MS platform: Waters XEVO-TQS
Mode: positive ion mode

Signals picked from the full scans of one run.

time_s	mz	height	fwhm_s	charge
19	598.935	7.5e6	22	-
22	599.191	7.8e6	25	-
25	606.104	7.4e6	19	-
32	140.265	8.9e6	41	-
35	516.682	1.3e8	13	-
35	516.042	1.3e8	13	-
35	515.978	1.3e8	13	-
35	516.618	1.3e8	13	-
35	516.554	1.3e8	13	-
35	516.170	1.3e8	13	-
35	516.106	1.3e8	13	-
35	516.426	1.3e8	13	-
35	516.362	1.3e8	13	-
35	516.298	1.3e8	16	-
35	516.234	1.3e8	13	-
35	515.850	1.3e8	13	-
35	515.786	1.3e8	13	-
35	515.722	1.3e8	13	-
35	516.490	1.3e8	13	-
35	515.914	1.3e8	13	-
35	533.709	7.4e7	13	-
35	518.090	6.5e7	22	-
35	518.218	6.5e7	16	-
35	518.282	6.3e7	13	-
35	518.026	6.1e7	25	-
35	533.773	6.1e7	13	-
35	518.154	6.1e7	13	-
35	518.346	6.0e7	13	-
35	518.410	5.9e7	16	-
35	518.474	5.7e7	25	-
35	533.837	5.7e7	13	-
35	534.413	5.6e7	13	-
35	518.538	5.3e7	22	-
35	534.541	4.5e7	13	-
35	534.605	3.7e7	16	-
35	555.152	3.5e7	16	-
35	554.960	3.4e7	28	-
35	554.832	3.3e7	16	-
35	665.696	3.1e7	16	-
41	570.387	9.5e6	41	-
41	570.451	8.7e6	79	-
44	487.941	8.4e6	16	-
47	240.586	9.4e6	19	-
54	628.315	1.5e7	54	-
54	606.488	1.4e7	98	-
54	628.443	1.3e7	127	-
54	628.379	1.2e7	38	-
54	628.187	1.1e7	89	-
54	628.059	1.1e7	35	-
54	562.129	1.1e7	51	-
54	628.763	1.1e7	76	-
54	473.922	1.0e7	25	-
54	570.195	9.1e6	76	-
54	562.065	9.1e6	22	-
54	797.935	9.1e6	32	-
54	539.982	9.0e6	320	-
54	488.453	8.7e6	41	-
54	628.699	8.3e6	19	-
57	528.716	9.0e6	79	-
57	533.645	7.9e6	25	-
60	540.622	1.1e7	38	-
60	599.063	8.9e6	25	-
60	239.754	7.9e6	85	-
60	570.643	7.1e6	22	-
66	584.725	1.1e7	250	-
66	711.334	8.8e6	51	-
66	622.746	8.2e6	28	-
66	585.045	8.1e6	32	-
66	430.137	7.6e6	22	-
70	139.689	9.7e6	25	-
70	628.891	8.3e6	38	-
70	666.656	8.0e6	28	-
73	474.562	9.7e6	25	-
73	711.206	9.1e6	509	-
73	555.088	7.7e6	22	-
76	325.921	1.0e7	66	-
76	798.511	9.3e6	89	-
79	539.854	8.8e6	51	-
82	496.390	1.1e7	196	-
82	540.686	9.7e6	111	-
82	474.050	8.7e6	16	-
82	583.829	7.7e6	41	-
82	570.131	7.7e6	22	-
85	540.558	1.1e7	139	-
85	628.635	9.7e6	63	-
85	621.658	9.0e6	35	-
85	628.699	8.5e6	38	-
85	665.696	7.9e6	19	-
85	570.579	7.4e6	38	-
89	518.218	1.1e7	256	-
89	518.154	8.2e6	108	-
89	754.538	7.3e6	32	-
92	606.232	9.6e6	70	-
92	540.942	7.6e6	22	-
95	473.986	8.4e6	32	-
95	488.005	7.1e6	32	-
98	628.251	9.6e6	22	-
98	489.669	9.1e6	35	-
101	562.129	8.7e6	22	-
101	540.814	8.6e6	38	-
104	496.198	9.4e6	89	-
104	570.387	9.3e6	54	-
104	628.507	9.3e6	127	-
104	606.296	8.9e6	79	-
104	528.652	8.0e6	63	-
104	687.267	6.8e6	38	-
108	540.622	9.7e6	142	-
108	496.326	9.5e6	127	-
108	516.746	9.2e6	32	-
108	496.262	9.2e6	41	-
108	474.562	8.1e6	82	-
108	753.770	7.8e6	54	-
108	750.378	7.5e6	25	-
111	474.050	9.1e6	101	-
111	599.191	8.4e6	22	-
111	599.063	7.8e6	38	-
111	798.575	7.4e6	82	-
114	240.586	8.6e6	25	-
117	599.127	1.0e7	25	-
117	561.873	8.9e6	41	-
117	584.853	8.7e6	114	-
117	334.820	8.6e6	117	-
117	539.918	8.2e6	60	-
117	752.362	7.6e6	35	-
117	666.784	7.2e6	22	-
120	562.578	9.6e6	244	-
120	562.065	8.2e6	82	-
123	606.360	1.0e7	446	-
123	528.204	9.2e6	120	-
123	452.286	6.6e6	47	-
127	540.878	8.7e6	98	-
130	518.090	8.0e6	76	-
130	555.152	7.6e6	19	-
130	561.937	7.5e6	28	-
130	666.720	7.5e6	32	-
130	325.921	7.3e6	22	-
130	798.511	7.2e6	32	-
133	606.168	1.1e7	51	-
133	628.251	1.0e7	266	-
133	622.682	8.4e6	57	-
133	473.986	8.0e6	57	-
136	584.021	9.6e6	139	-
136	460.543	8.9e6	32	-
136	711.334	8.6e6	111	-
136	562.001	8.2e6	32	-
139	473.922	9.0e6	47	-
139	562.129	8.7e6	73	-
139	460.223	8.7e6	104	-
139	496.134	8.3e6	22	-
139	516.682	8.3e6	35	-
139	488.005	8.2e6	47	-
139	305.692	7.8e6	79	-
146	540.046	9.5e6	108	-
146	606.232	8.8e6	149	-
146	117.985	8.3e6	38	-
146	554.960	8.1e6	41	-
146	628.123	7.9e6	32	-
155	583.893	8.4e6	28	-
158	752.362	8.6e6	57	-
158	798.639	7.2e6	51	-
161	628.187	8.7e6	19	-
161	326.626	7.8e6	25	-
165	555.088	7.3e6	32	-
165	487.941	6.8e6	25	-
168	528.076	8.5e6	32	-
168	628.571	7.6e6	41	-
168	528.140	7.4e6	38	-
168	584.853	7.3e6	82	-
168	540.814	7.3e6	44	-
168	622.682	6.7e6	19	-
174	139.625	9.4e6	127	-
174	539.854	7.6e6	25	-
177	709.477	7.7e6	38	-
177	628.635	7.6e6	66	-
177	180.727	7.2e6	32	-
177	583.893	7.1e6	19	-
177	488.197	6.6e6	19	-
180	798.703	7.2e6	35	-
180	517.962	6.8e6	35	-
184	711.398	6.7e6	35	-
187	606.168	8.4e6	32	-
187	598.999	8.2e6	19	-
187	541.006	7.3e6	25	-
190	139.689	1.1e7	139	-
193	180.983	8.9e6	47	-
193	181.239	7.1e6	44	-
196	180.855	7.4e6	66	-
196	754.666	6.2e6	19	-
199	140.265	8.9e6	142	-
199	180.919	8.8e6	98	-
199	518.538	6.7e6	38	-
202	181.111	7.8e6	66	-
206	628.187	7.9e6	19	-
206	622.875	6.4e6	41	-
206	555.024	5.9e6	28	-
209	606.488	9.1e6	168	-
209	181.047	8.6e6	85	-
209	180.791	7.8e6	54	-
212	584.981	7.4e6	38	-
212	599.255	6.8e6	19	-
212	564.306	6.4e6	32	-
215	528.396	8.3e6	28	-
215	628.507	7.3e6	16	-
215	570.515	6.0e6	22	-
218	528.524	6.6e6	54	-
221	528.588	6.2e6	32	-
225	583.957	8.5e6	47	-
225	606.616	7.0e6	66	-
225	445.693	6.8e6	89	-
228	534.669	6.9e6	19	-
234	496.134	7.6e6	98	-
237	325.985	8.1e6	41	-
237	513.737	7.9e6	73	-
240	628.315	1.0e7	212	-
240	628.763	6.2e6	44	-
244	564.050	7.6e6	13	-
244	460.415	6.5e6	19	-
247	561.873	7.9e6	28	-
247	578.772	7.0e6	25	-
250	628.123	7.2e6	54	-
250	579.284	6.4e6	28	-
253	518.026	7.4e6	63	-
256	628.571	9.1e6	174	-
256	628.379	7.8e6	76	-
259	606.168	7.5e6	47	-
259	326.049	6.9e6	22	-
259	652.254	6.7e6	51	-
263	606.552	8.6e6	44	-
263	518.090	8.1e6	70	-
263	584.789	7.8e6	38	-
263	623.067	6.7e6	41	-
269	583.893	7.5e6	63	-
269	564.306	7.3e6	25	-
269	666.912	6.6e6	19	-
272	518.410	8.4e6	244	-
275	474.562	8.4e6	28	-
275	517.898	7.9e6	35	-
275	606.104	7.8e6	60	-
275	579.092	7.7e6	57	-
275	561.937	7.6e6	60	-
278	474.434	7.9e6	111	-
278	608.408	6.7e6	25	-
278	387.888	6.5e6	92	-
282	518.154	9.7e6	234	-
282	474.498	9.1e6	127	-
282	474.114	9.0e6	35	-
282	711.142	8.7e6	373	-
285	540.558	9.2e6	215	-
285	606.296	8.6e6	168	-
285	518.538	7.6e6	47	-
285	583.957	7.3e6	35	-
285	516.170	6.9e6	41	-
285	564.050	6.8e6	70	-
285	667.040	6.7e6	28	-
285	562.001	6.6e6	25	-
285	528.268	6.4e6	28	-
285	540.878	6.2e6	44	-
288	798.767	7.6e6	98	-
288	666.976	7.5e6	32	-
288	564.306	6.7e6	25	-
288	666.784	6.7e6	35	-
288	608.024	6.5e6	22	-
288	539.854	6.4e6	41	-
288	518.602	6.4e6	22	-
288	534.797	6.2e6	19	-
291	474.306	9.1e6	177	-
291	496.390	8.4e6	70	-
291	583.893	7.4e6	41	-
291	305.692	6.5e6	22	-
291	798.831	6.5e6	16	-
291	578.900	5.7e6	25	-
294	623.259	7.2e6	25	-
294	528.204	6.6e6	22	-
294	683.874	6.2e6	44	-
297	564.114	8.3e6	278	-
297	326.049	7.4e6	139	-
297	628.187	7.3e6	44	-
297	540.686	6.5e6	35	-
297	652.318	6.3e6	92	-
297	446.589	6.0e6	19	-
301	518.090	7.4e6	19	-
301	623.387	6.2e6	41	-
301	667.168	5.9e6	19	-
304	578.708	9.5e6	342	-
304	754.730	7.3e6	35	-
304	579.348	6.8e6	22	-
304	535.245	5.8e6	28	-
307	562.513	9.5e6	212	-
307	459.903	7.0e6	66	-
307	622.810	6.8e6	44	-
310	798.575	8.8e6	383	-
310	752.426	7.2e6	70	-
310	496.134	7.2e6	73	-
310	607.832	6.8e6	32	-
310	607.896	6.5e6	19	-
310	487.877	6.4e6	19	-
313	606.424	7.8e6	47	-
313	326.241	7.7e6	120	-
313	564.370	7.3e6	22	-
313	539.918	7.2e6	25	-
316	754.474	1.1e7	506	-
316	562.578	7.0e6	73	-
316	401.715	6.9e6	25	-
316	584.661	6.4e6	60	-
320	750.378	9.1e6	399	-
320	516.426	7.1e6	54	-
320	579.028	7.0e6	51	-
323	606.232	8.6e6	38	-
323	666.784	8.2e6	237	-
326	562.001	7.1e6	95	-
329	666.720	9.1e6	351	-
329	518.474	8.9e6	155	-
329	516.362	7.0e6	22	-
329	623.131	6.3e6	47	-
332	606.168	9.6e6	32	-
332	584.597	9.6e6	332	-
332	474.178	8.8e6	149	-
332	667.232	6.5e6	32	-
342	628.315	9.0e6	44	-
342	474.370	8.1e6	51	-
342	584.725	7.1e6	41	-
342	388.528	6.4e6	108	-
345	652.062	7.0e6	32	-
345	516.106	7.0e6	66	-
345	628.635	6.0e6	32	-
348	608.216	9.3e6	199	-
348	326.113	7.7e6	73	-
348	564.434	6.8e6	38	-
351	711.270	7.8e6	345	-
351	387.888	7.6e6	41	-
351	652.190	6.7e6	35	-
351	579.092	6.3e6	41	-
354	628.379	8.8e6	101	-
354	672.417	6.4e6	22	-
354	667.296	6.2e6	25	-
354	666.912	5.9e6	25	-
357	583.957	8.2e6	98	-
357	539.854	7.7e6	38	-
357	752.426	6.8e6	35	-
357	496.454	6.5e6	32	-
357	496.518	6.0e6	25	-
361	621.658	9.6e6	411	-
361	518.538	9.1e6	28	-
361	496.390	8.1e6	57	-
364	608.280	6.5e6	123	-
367	606.424	9.1e6	187	-
367	584.853	5.9e6	38	-
373	496.326	8.4e6	177	-
373	578.964	8.0e6	177	-
373	652.126	6.6e6	25	-
373	564.050	6.5e6	41	-
373	683.938	6.1e6	28	-
376	564.306	7.5e6	28	-
376	326.561	6.8e6	19	-
376	607.896	6.8e6	47	-
376	754.730	6.7e6	38	-
380	387.952	7.5e6	28	-
380	652.254	7.2e6	25	-
380	496.070	6.2e6	22	-
383	584.021	8.2e6	54	-
383	584.085	7.6e6	60	-
383	628.187	7.2e6	161	-
383	607.960	7.2e6	13	-
383	579.348	6.8e6	174	-
383	326.498	6.2e6	57	-
386	534.989	7.4e6	22	-
386	607.832	7.2e6	54	-
386	798.767	7.0e6	54	-
389	753.706	7.9e6	247	-
389	606.616	6.5e6	79	-
389	516.170	6.3e6	19	-
392	606.232	8.4e6	149	-
392	608.088	7.9e6	269	-
392	606.488	7.6e6	35	-
392	496.582	7.5e6	44	-
392	474.050	7.1e6	28	-
392	652.318	7.0e6	38	-
395	540.046	7.8e6	85	-
395	608.344	7.0e6	228	-
399	665.696	1.1e7	449	-
399	445.693	8.9e6	250	-
399	623.131	7.6e6	171	-
399	667.232	6.4e6	25	-
402	539.982	8.1e6	35	-
402	711.398	7.1e6	193	-
402	518.602	7.1e6	28	-
405	623.194	8.6e6	209	-
405	579.220	7.2e6	237	-
405	520.202	6.2e6	25	-
408	628.315	8.5e6	25	-
408	562.513	8.2e6	158	-
408	628.571	8.0e6	35	-
408	628.507	7.8e6	294	-
408	684.130	6.0e6	54	-
408	518.090	5.8e6	28	-
411	666.656	1.0e7	449	-
411	518.346	8.7e6	228	-
411	652.446	7.3e6	25	-
411	240.522	6.1e6	51	-
411	842.099	6.0e6	22	-
